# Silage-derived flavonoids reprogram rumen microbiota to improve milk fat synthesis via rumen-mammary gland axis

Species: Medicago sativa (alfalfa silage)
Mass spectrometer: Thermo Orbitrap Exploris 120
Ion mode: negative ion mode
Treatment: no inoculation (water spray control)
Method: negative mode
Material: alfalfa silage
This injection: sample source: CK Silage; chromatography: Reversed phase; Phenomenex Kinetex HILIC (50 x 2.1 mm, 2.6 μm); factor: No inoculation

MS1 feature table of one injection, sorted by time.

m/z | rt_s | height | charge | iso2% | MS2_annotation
509.248 | 203 | 9.8e6 | 2 | - |
347.076 | 203 | 1.6e7 | 1 | - | C17H15O8-
531.206 | 203 | 1.4e7 | 1 | 6 | C24H35O13-
463.225 | 203 | 1.1e7 | 2 | - |
478.230 | 204 | 1.3e8 | 2 | - |
121.029 | 204 | 3.3e7 | - | - |
413.078 | 204 | 3.0e7 | 2 | - |
827.165 | 204 | 8.9e6 | 1 | 14 |
663.227 | 204 | 8.7e6 | 1 | 11 |
171.102 | 204 | 8.7e6 | 1 | - |
589.284 | 204 | 6.5e7 | 2 | - |
957.466 | 204 | 1.3e7 | 1 | 20 |
559.274 | 204 | 1.0e7 | 2 | - |
231.159 | 204 | 1.9e7 | 1 | - | C12H23O4-
253.049 | 204 | 1.3e7 | 1 | - |
516.256 | 204 | 1.3e7 | 2 | - |
574.279 | 205 | 9.2e7 | 2 | - |
121.029 | 205 | 6.2e7 | 1 | - |
193.050 | 205 | 6.1e7 | 1 | - | C10H9O4-
299.185 | 205 | 1.7e7 | 1 | - |
427.126 | 205 | 1.5e7 | 1 | - |
1089.545 | 205 | 8.6e6 | 1 | 21 |
315.050 | 205 | 3.6e8 | 1 | 2 |
267.123 | 205 | 8.3e7 | 1 | 2 | C14H19O5-
345.227 | 205 | 4.6e7 | 1 | 2 |
223.133 | 205 | 2.7e7 | 1 | - | C13H19O3-
331.045 | 205 | 2.1e7 | 1 | - |
329.029 | 205 | 2.0e7 | 1 | - | C16H9O8-
229.143 | 205 | 1.4e7 | - | - | C12H21O4-
225.112 | 206 | 2.2e7 | 1 | - |
667.222 | 206 | 1.0e7 | 1 | 11 |
285.075 | 206 | 9.5e6 | 1 | - |
245.138 | 206 | 1.7e7 | 1 | - | C12H21O5-
582.257 | 207 | 1.7e7 | 1 | 6 |
411.131 | 207 | 1.1e8 | 1 | 3 |
301.034 | 207 | 6.2e7 | 1 | 3 |
269.138 | 207 | 4.4e7 | 1 | - | C14H21O5-
501.250 | 207 | 4.0e7 | 2 | - |
399.164 | 207 | 1.8e7 | 1 | - |
943.487 | 207 | 1.3e7 | 1 | 16 |
333.107 | 207 | 8.8e6 | 2 | - |
299.018 | 208 | 2.2e7 | - | - |
558.266 | 208 | 1.3e7 | 2 | - |
303.216 | 208 | 1.2e7 | 1 | - | C16H31O5-
629.257 | 208 | 1.9e7 | 1 | - |
697.178 | 208 | 1.0e7 | 1 | 11 |
587.081 | 208 | 8.5e6 | 1 | - |
285.039 | 209 | 6.7e8 | 1 | 2 |
571.086 | 209 | 1.2e8 | 1 | 7 |
785.226 | 209 | 1.5e7 | 1 | 13 |
566.282 | 209 | 1.1e7 | 2 | - |
493.235 | 209 | 1.1e7 | 2 | - |
398.073 | 209 | 3.6e7 | 2 | - |
525.138 | 209 | 1.5e7 | 1 | - |
811.185 | 209 | 1.0e7 | 1 | 15 |
581.287 | 209 | 1.1e8 | 2 | - |
341.089 | 210 | 9.0e7 | 1 | 3 |
797.154 | 210 | 1.2e7 | 1 | 14 |
269.174 | 210 | 9.3e6 | 1 | - | C15H25O4-
1103.561 | 210 | 8.8e6 | 1 | 19 |
615.112 | 210 | 2.3e7 | 1 | 10 |
243.123 | 210 | 1.6e7 | 1 | - | C12H19O5-
513.159 | 210 | 1.3e7 | 1 | - |
574.258 | 210 | 1.1e7 | 2 | - |
227.128 | 211 | 8.8e7 | 1 | 1 | C12H19O4-
229.143 | 211 | 5.3e7 | 1 | - |
559.216 | 211 | 1.3e7 | 1 | - |
329.065 | 211 | 1.2e9 | 1 | 3 |
659.138 | 211 | 2.9e8 | 1 | 9 |
695.114 | 211 | 8.7e7 | 1 | 36 | C34H28ClO14-
722.133 | 211 | 1.9e7 | 1 | 10 |
73.238 | 211 | 1.3e7 | - | - |
314.041 | 211 | 1.1e7 | - | - |
392.060 | 212 | 1.9e7 | 1 | 4 | C17H14NO10-
795.414 | 212 | 1.7e7 | 1 | 26 |
855.211 | 212 | 1.2e7 | 1 | - |
397.203 | 212 | 8.9e7 | 2 | - |
495.188 | 212 | 3.4e7 | 1 | 5 |
149.060 | 212 | 3.1e7 | 1 | - | C9H9O2-
428.221 | 212 | 1.2e7 | 2 | - |
201.112 | 212 | 8.1e7 | 1 | - |
269.138 | 212 | 3.7e7 | 1 | - | C14H21O5-
508.258 | 212 | 3.4e7 | 2 | - |
341.195 | 212 | 1.4e7 | 1 | - | C18H29O6-
413.147 | 212 | 1.1e7 | 1 | - |
384.237 | 213 | 8.5e6 | 1 | - | C20H34NO6-
271.060 | 213 | 3.0e7 | 1 | - |
667.223 | 213 | 1.4e7 | 1 | - |
345.060 | 213 | 1.2e7 | 1 | - | C17H13O8-
681.144 | 214 | 1.1e7 | 1 | 12 |
383.068 | 214 | 1.1e7 | 2 | - |
594.258 | 214 | 1.4e7 | 2 | - |
629.128 | 214 | 4.4e7 | 1 | 9 |
301.201 | 214 | 2.0e7 | 1 | - |
665.104 | 214 | 1.4e7 | 1 | 39 |
267.123 | 215 | 4.2e7 | 1 | 2 | C14H19O5-
507.250 | 215 | 1.9e7 | 2 | - |
299.055 | 215 | 9.6e8 | 1 | 2 |
599.117 | 215 | 1.6e8 | 1 | 8 |
635.094 | 215 | 4.2e7 | 1 | 36 |
284.031 | 215 | 1.6e7 | - | - |
435.229 | 215 | 1.3e7 | 2 | - |
679.276 | 215 | 8.8e6 | 2 | - |
245.138 | 216 | 2.4e7 | 1 | - | C12H21O5-
362.050 | 216 | 1.2e7 | 1 | - |
255.159 | 216 | 1.1e7 | 1 | - | C14H23O4-
335.031 | 216 | 9.9e6 | 1 | 32 |
442.243 | 216 | 9.6e6 | 1 | - | C22H36NO8-
315.050 | 216 | 9.4e7 | 1 | 2 | C16H11O7-
615.112 | 216 | 2.0e7 | 1 | 9 |
781.435 | 216 | 1.6e7 | 1 | 11 |
413.216 | 217 | 2.2e7 | 2 | - |
313.034 | 217 | 1.4e7 | - | - | C16H9O7-
420.224 | 217 | 1.3e7 | 2 | - |
115.076 | 217 | 4.1e7 | 1 | - |
569.107 | 217 | 1.8e7 | 1 | - |
273.169 | 217 | 9.7e6 | 1 | - | C14H25O5-
493.235 | 218 | 2.6e7 | 2 | - |
585.101 | 218 | 2.6e7 | 1 | 6 |
331.044 | 218 | 2.1e7 | 1 | 5 |
264.123 | 218 | 9.1e6 | 1 | - |
269.044 | 218 | 1.3e9 | 1 | 2 |
539.096 | 218 | 5.8e7 | 1 | 8 |
591.242 | 218 | 1.4e7 | 2 | - |
763.287 | 218 | 1.0e7 | 2 | - |
591.068 | 218 | 1.0e7 | 1 | 49 |
601.096 | 218 | 9.5e6 | 1 | - |
599.240 | 218 | 9.4e6 | 2 | - |
726.268 | 218 | 9.4e6 | 2 | - |
305.021 | 218 | 8.6e6 | 1 | 29 |
285.039 | 219 | 1.4e9 | 1 | 2 |
555.091 | 219 | 1.3e8 | 1 | 8 | C30H19O11-
283.024 | 219 | 2.5e7 | - | - | C15H7O6-
303.216 | 219 | 2.3e7 | 1 | - | C16H31O5-
375.074 | 219 | 2.0e7 | 1 | - | C15H19O9S-
771.284 | 219 | 1.6e7 | 2 | - |
116.928 | 219 | 1.5e7 | - | - |
734.265 | 219 | 9.4e6 | 2 | - |
571.086 | 219 | 8.9e7 | 1 | 7 |
301.034 | 219 | 3.9e7 | 1 | - |
607.062 | 219 | 8.8e6 | 1 | 39 |
199.133 | 220 | 2.1e7 | 1 | - | C11H19O3-
698.255 | 220 | 1.9e7 | 2 | - |
706.253 | 220 | 1.2e7 | 2 | - |
690.258 | 220 | 9.5e6 | 2 | - |
267.029 | 220 | 1.9e7 | 1 | - |
563.229 | 220 | 9.4e6 | 2 | - |
827.440 | 220 | 8.9e6 | 1 | 25 |
420.206 | 221 | 4.0e7 | 2 | - |
211.133 | 221 | 1.2e7 | 1 | - |
427.232 | 222 | 2.1e7 | 2 | - |
323.185 | 222 | 1.9e7 | 1 | - | C18H27O5-
795.452 | 222 | 1.3e7 | 1 | 15 |
255.065 | 222 | 9.3e6 | 1 | - |
435.229 | 223 | 9.7e6 | 2 | - |
811.445 | 223 | 9.4e6 | 1 | - |
327.216 | 224 | 8.1e8 | 1 | 2 |
655.440 | 224 | 9.5e7 | 1 | - | C36H63O10-
363.193 | 224 | 4.1e7 | 1 | 31 |
215.128 | 224 | 3.3e7 | 1 | - | C11H19O4-
390.212 | 224 | 2.5e7 | 1 | - |
377.159 | 224 | 9.8e6 | 1 | - | C20H25O7-
347.242 | 224 | 9.8e6 | 1 | - |
429.081 | 225 | 3.3e7 | 1 | 5 | C21H17O10-
267.065 | 225 | 8.6e6 | 1 | - |
957.503 | 225 | 2.8e7 | 1 | 17 |
497.204 | 225 | 1.7e7 | 1 | 5 |
495.189 | 225 | 1.0e7 | 1 | - |
201.149 | 226 | 1.7e7 | 1 | - |
470.232 | 226 | 8.8e6 | 2 | - |
485.237 | 227 | 7.7e7 | 2 | - |
343.081 | 227 | 3.0e7 | 1 | 3 |
971.482 | 227 | 4.1e7 | 1 | 16 |
971.983 | 227 | 1.6e7 | 2 | - |
399.070 | 228 | 1.9e8 | 1 | 4 | C20H15O9-
277.034 | 228 | 1.7e7 | 1 | - | C13H9O7-
331.248 | 228 | 1.7e7 | 1 | - |
227.128 | 228 | 1.3e8 | 1 | 1 | C12H19O4-
183.138 | 228 | 3.9e7 | 1 | - | C11H19O2-
269.081 | 228 | 9.4e6 | 1 | - |
619.383 | 229 | 2.6e7 | 1 | 9 | C35H55O9-
413.216 | 229 | 1.4e7 | 2 | - |
955.487 | 229 | 9.4e6 | 1 | - |
825.424 | 230 | 2.6e7 | 1 | 14 |
213.149 | 230 | 1.5e8 | 1 | 1 |
215.128 | 230 | 3.0e7 | 1 | - | C11H19O4-
412.208 | 230 | 1.5e7 | 2 | - |
197.117 | 230 | 1.3e7 | 1 | - |
301.201 | 230 | 1.3e7 | 1 | - | C16H29O5-
665.388 | 230 | 2.6e7 | 1 | - |
815.477 | 230 | 1.7e7 | 1 | 13 |
392.227 | 230 | 1.0e7 | 1 | - |
329.232 | 231 | 3.3e8 | 1 | 2 |
339.179 | 231 | 3.9e7 | 2 | - |
659.471 | 231 | 2.3e7 | 1 | 11 |
365.208 | 231 | 2.0e7 | 1 | 34 |
657.456 | 231 | 1.7e7 | 1 | - |
679.367 | 231 | 1.4e7 | 1 | 11 | C36H55O12-
199.133 | 231 | 1.1e7 | 1 | - |
811.445 | 231 | 9.6e6 | 1 | - | C42H67O15-
285.206 | 232 | 2.7e7 | 1 | - |
278.138 | 232 | 2.6e7 | 1 | - | C15H20NO4-
287.221 | 232 | 9.2e7 | 1 | 2 | C16H31O4-
332.190 | 232 | 4.7e7 | 2 | - |
669.419 | 232 | 1.1e8 | 1 | 10 | C36H61O11-
299.055 | 232 | 1.2e7 | - | - |
707.398 | 232 | 1.1e7 | 1 | 12 | C38H59O12-
195.138 | 234 | 1.7e7 | 1 | - |
229.143 | 234 | 1.3e8 | 1 | 1 | C12H21O4-
225.149 | 234 | 3.3e7 | 1 | - | C13H21O3-
312.123 | 234 | 1.3e7 | 1 | - | C18H18NO4-
239.128 | 235 | 4.4e7 | 1 | - | C13H19O4-
521.248 | 235 | 2.3e7 | 2 | - |
223.133 | 235 | 6.1e7 | 1 | - | C13H19O3-
499.253 | 235 | 2.1e7 | 2 | - |
309.206 | 236 | 7.4e7 | - | - |
325.201 | 236 | 3.4e7 | - | - | C18H29O5-
307.190 | 236 | 7.9e7 | 1 | - |
305.175 | 236 | 3.9e7 | 1 | - | C18H25O4-
440.300 | 236 | 1.6e7 | 1 | - | C24H42NO6-
403.305 | 236 | 1.5e7 | 1 | - | C22H43O6-
957.505 | 236 | 1.4e7 | 1 | 19 |
399.237 | 236 | 1.1e7 | 1 | - | C21H35O7-
343.105 | 236 | 1.0e7 | 1 | - |
955.446 | 236 | 1.8e7 | 1 | - |
477.222 | 236 | 1.5e7 | 2 | - |
329.232 | 237 | 1.8e8 | 1 | - |
507.232 | 237 | 4.7e7 | 2 | - |
649.393 | 237 | 1.2e7 | 1 | - |
215.164 | 237 | 2.3e7 | 1 | - | C12H23O3-
548.253 | 237 | 1.5e7 | 2 | - |
433.214 | 237 | 1.3e7 | 2 | - |
331.248 | 238 | 4.5e7 | 1 | 2 |
426.224 | 238 | 1.8e7 | 2 | - |
241.143 | 238 | 3.4e7 | 1 | - |
374.289 | 238 | 1.5e7 | 1 | - | C20H40NO5-
667.403 | 239 | 2.5e7 | 1 | - | C36H59O11-
813.461 | 239 | 1.3e7 | 1 | - |
311.221 | 239 | 6.3e7 | 1 | 2 | C18H31O4-
311.185 | 239 | 5.1e7 | 1 | 2 |
401.253 | 239 | 1.0e7 | 1 | - |
369.227 | 240 | 1.5e7 | 1 | - | C20H33O6-
243.065 | 240 | 4.9e7 | 1 | 2 | C14H11O4-
665.424 | 240 | 3.1e7 | 1 | - | C37H61O10-
641.380 | 240 | 1.1e7 | 1 | 36 |
332.190 | 241 | 1.9e7 | 2 | - |
811.445 | 241 | 1.0e7 | 1 | - | C42H67O15-
307.190 | 241 | 8.9e7 | 1 | - |
663.373 | 241 | 3.0e7 | 1 | - |
289.180 | 241 | 2.5e7 | 1 | - | C18H25O3-
229.144 | 241 | 2.1e7 | 1 | - |
331.183 | 241 | 9.4e6 | 2 | - |
371.242 | 241 | 9.2e6 | 1 | - |
536.254 | 241 | 8.6e6 | 2 | - |
315.159 | 242 | 1.4e7 | 1 | - |
89.024 | 243 | 6.3e7 | - | - | C3H5O3-
313.237 | 243 | 3.6e7 | 1 | 3 | C18H33O4-
281.044 | 244 | 3.1e7 | 1 | 2 | C16H9O5-
469.224 | 244 | 1.5e7 | 2 | - |
440.300 | 244 | 1.3e7 | 1 | - | C24H42NO6-
649.393 | 245 | 1.9e7 | 1 | - |
679.440 | 245 | 4.9e7 | 1 | 10 | C38H63O10-
655.396 | 245 | 2.1e7 | 1 | 32 |
682.415 | 245 | 1.0e7 | 1 | 9 |
89.024 | 246 | 6.4e7 | - | - | C3H5O3-
651.409 | 246 | 1.6e7 | 1 | - | C36H59O10-
484.229 | 246 | 4.4e7 | 2 | - |
396.195 | 247 | 1.2e7 | 2 | - |
969.466 | 247 | 9.3e6 | 1 | 18 |
487.341 | 247 | 1.5e7 | 1 | - |
239.128 | 248 | 1.5e7 | 1 | - | C13H19O4-
647.378 | 248 | 1.1e7 | 1 | - |
195.138 | 248 | 8.8e6 | 1 | - | C12H19O2-
415.268 | 248 | 2.7e7 | 1 | 3 |
305.175 | 248 | 1.5e7 | 1 | - | C18H25O4-
653.424 | 249 | 1.0e8 | 1 | 9 | C36H61O10-
553.409 | 249 | 8.8e6 | 1 | - | C32H57O7-
89.024 | 250 | 6.1e7 | - | - | C3H5O3-
411.201 | 250 | 4.6e7 | 2 | - |
315.253 | 250 | 3.2e7 | 1 | 2 |
823.409 | 250 | 2.5e7 | 1 | 14 |
143.107 | 250 | 1.1e7 | 1 | - |
369.121 | 250 | 1.2e7 | 1 | - | C14H25O9S-
293.175 | 250 | 2.0e7 | 1 | - |
345.182 | 251 | 3.2e7 | 1 | 30 |
297.039 | 251 | 3.8e7 | 1 | 2 |
291.195 | 251 | 1.3e7 | 1 | - | C18H27O3-
309.206 | 251 | 4.6e8 | 1 | - | C18H29O4-
243.159 | 251 | 1.6e7 | 1 | - | C13H23O4-
413.216 | 251 | 1.1e7 | 2 | - |
251.164 | 251 | 9.3e6 | 1 | - |
827.440 | 252 | 1.6e7 | 1 | 14 | C42H67O16-
253.180 | 252 | 1.1e7 | 1 | - |
1057.481 | 252 | 9.0e6 | 1 | 20 | C51H77O23-
311.221 | 252 | 3.3e8 | 1 | 2 |
663.372 | 252 | 1.2e7 | 1 | 12 | C36H55O11-
528.237 | 252 | 1.1e7 | 2 | - |
619.419 | 252 | 9.7e6 | - | - | C36H59O8-
347.198 | 252 | 2.4e7 | 1 | 33 |
649.393 | 253 | 1.2e7 | 1 | - | C36H57O10-
621.434 | 253 | 8.8e6 | 1 | - |
285.206 | 253 | 1.0e7 | 1 | - | C16H29O4-
325.201 | 254 | 2.2e7 | 1 | - |
255.159 | 254 | 1.1e7 | 1 | - | C14H23O4-
417.284 | 254 | 8.6e6 | 1 | - |
307.190 | 255 | 1.0e8 | 1 | - | C18H27O4-
651.409 | 255 | 6.1e7 | 1 | - |
939.493 | 256 | 9.1e6 | 1 | - |
911.497 | 257 | 8.1e7 | 1 | 17 |
947.473 | 257 | 9.5e6 | 1 | 39 |
330.174 | 257 | 2.2e7 | 2 | - |
661.357 | 257 | 1.7e7 | 1 | - | C36H53O11-
315.253 | 258 | 5.1e7 | 1 | 2 | C18H35O4-
801.432 | 258 | 1.4e7 | 2 | - |
485.074 | 259 | 7.8e7 | 1 | 5 | C20H21O12S-
941.506 | 260 | 3.1e8 | 1 | 18 |
977.482 | 260 | 3.0e7 | 1 | - |
104.613 | 260 | 1.3e7 | - | - |
433.258 | 260 | 1.1e7 | 1 | 4 | C25H37O6-
257.175 | 261 | 1.6e7 | 1 | - |
979.483 | 261 | 1.4e7 | - | - |
521.266 | 262 | 2.8e7 | 2 | - |
157.123 | 262 | 2.6e7 | 1 | - |
309.133 | 262 | 2.0e7 | 1 | 3 |
992.524 | 262 | 1.9e7 | 2 | - |
287.222 | 262 | 9.6e6 | 1 | - | C16H31O4-
616.253 | 263 | 1.0e7 | 2 | - |
313.237 | 263 | 4.8e7 | 1 | - |
369.121 | 265 | 1.4e8 | 1 | 3 |
501.320 | 265 | 1.2e7 | 1 | 8 | C30H45O6-
315.253 | 266 | 9.8e6 | 1 | - |
89.024 | 266 | 5.5e7 | - | - | C3H5O3-
293.210 | 267 | 1.9e9 | 1 | 2 | C18H29O3-
275.200 | 267 | 1.4e8 | 1 | 2 | C18H27O2-
235.169 | 267 | 4.1e7 | 1 | 1 |
585.414 | 267 | 1.7e7 | 1 | - |
265.147 | 267 | 1.4e7 | 1 | 6 |
609.411 | 267 | 8.7e6 | 1 | 12 |
587.429 | 268 | 1.2e8 | 1 | 9 |
329.187 | 268 | 6.5e7 | 1 | 31 |
603.424 | 268 | 3.6e7 | 1 | 9 |
765.440 | 268 | 1.5e7 | - | - |
291.195 | 269 | 4.2e8 | 1 | - | C18H27O3-
309.206 | 269 | 9.4e7 | 1 | 2 | C18H29O4-
345.182 | 269 | 1.8e7 | 1 | 30 |
795.450 | 270 | 8.1e7 | 1 | 13 |
285.206 | 271 | 1.5e7 | 1 | 2 |
89.024 | 272 | 4.7e7 | - | - | C3H5O3-
295.226 | 273 | 7.3e8 | 1 | 2 |
591.461 | 273 | 3.5e7 | 1 | 8 |
331.203 | 273 | 2.9e7 | 1 | 33 |
315.253 | 273 | 1.5e7 | 1 | - |
392.279 | 273 | 1.1e7 | 1 | 4 | C23H38NO4-
1067.538 | 274 | 1.9e7 | 1 | 23 |
89.024 | 275 | 5.2e7 | - | - | C3H5O3-
381.263 | 276 | 4.2e7 | 1 | 3 | C22H37O5-
293.211 | 277 | 2.9e8 | 1 | - | C18H29O3-
311.221 | 277 | 4.2e7 | 1 | 2 |
589.445 | 277 | 1.0e7 | 1 | - |
397.132 | 278 | 1.6e7 | 1 | 5 |
271.227 | 278 | 3.1e7 | 1 | 2 | C16H31O3-
406.294 | 278 | 2.1e7 | 1 | - | C24H40NO4-
395.136 | 279 | 5.2e8 | 1 | 1 |
371.136 | 279 | 3.9e7 | 1 | 3 | C14H27O9S-
939.492 | 279 | 2.7e7 | 1 | 19 |
165.040 | 279 | 1.2e7 | 1 | 8 |
365.268 | 280 | 1.1e7 | 1 | 3 | C22H37O4-
593.476 | 281 | 1.4e7 | 1 | - |
321.242 | 281 | 9.0e6 | 1 | - |
297.242 | 282 | 1.2e9 | 1 | 2 | C18H33O3-
595.492 | 282 | 8.5e7 | 1 | 9 |
333.219 | 282 | 7.0e7 | 1 | 32 |
185.154 | 282 | 1.1e7 | 1 | - |
373.167 | 282 | 1.1e7 | 1 | 4 |
205.159 | 283 | 7.3e7 | 1 | 1 |
633.398 | 283 | 1.5e7 | - | - |
440.279 | 283 | 1.7e7 | 1 | 5 | C27H38NO4-
408.310 | 283 | 1.4e7 | 1 | 4 | C24H42NO4-
605.238 | 284 | 3.8e7 | 1 | 9 |
392.256 | 285 | 1.1e7 | 1 | 32 |
356.234 | 286 | 1.7e7 | 1 | 28 |
380.279 | 286 | 1.0e7 | 1 | - |
313.237 | 286 | 1.6e7 | 1 | 2 | C18H33O4-
345.169 | 286 | 8.6e6 | 1 | - | C20H25O5-
243.195 | 287 | 8.9e6 | 1 | - | C14H27O3-
89.024 | 288 | 4.3e7 | - | - | C3H5O3-
337.237 | 288 | 1.0e7 | 1 | - | C20H33O4-
677.351 | 289 | 1.3e8 | 1 | 10 | C36H53O12-
249.185 | 289 | 9.6e6 | 1 | - |
199.169 | 291 | 9.9e7 | 1 | 1 |
411.273 | 291 | 1.0e7 | 1 | 4 |
387.229 | 291 | 8.7e6 | 1 | 28 |
297.242 | 291 | 6.9e7 | 1 | - |
299.258 | 292 | 3.4e8 | 1 | 2 |
335.234 | 292 | 3.8e7 | 1 | 32 |
809.393 | 292 | 3.7e7 | 1 | - | C41H61O16-
410.326 | 292 | 2.3e7 | 1 | 4 |
599.523 | 292 | 2.3e7 | 1 | 8 | C36H71O6-
497.091 | 293 | 3.0e7 | 1 | 55 |
239.059 | 293 | 2.5e7 | - | - |
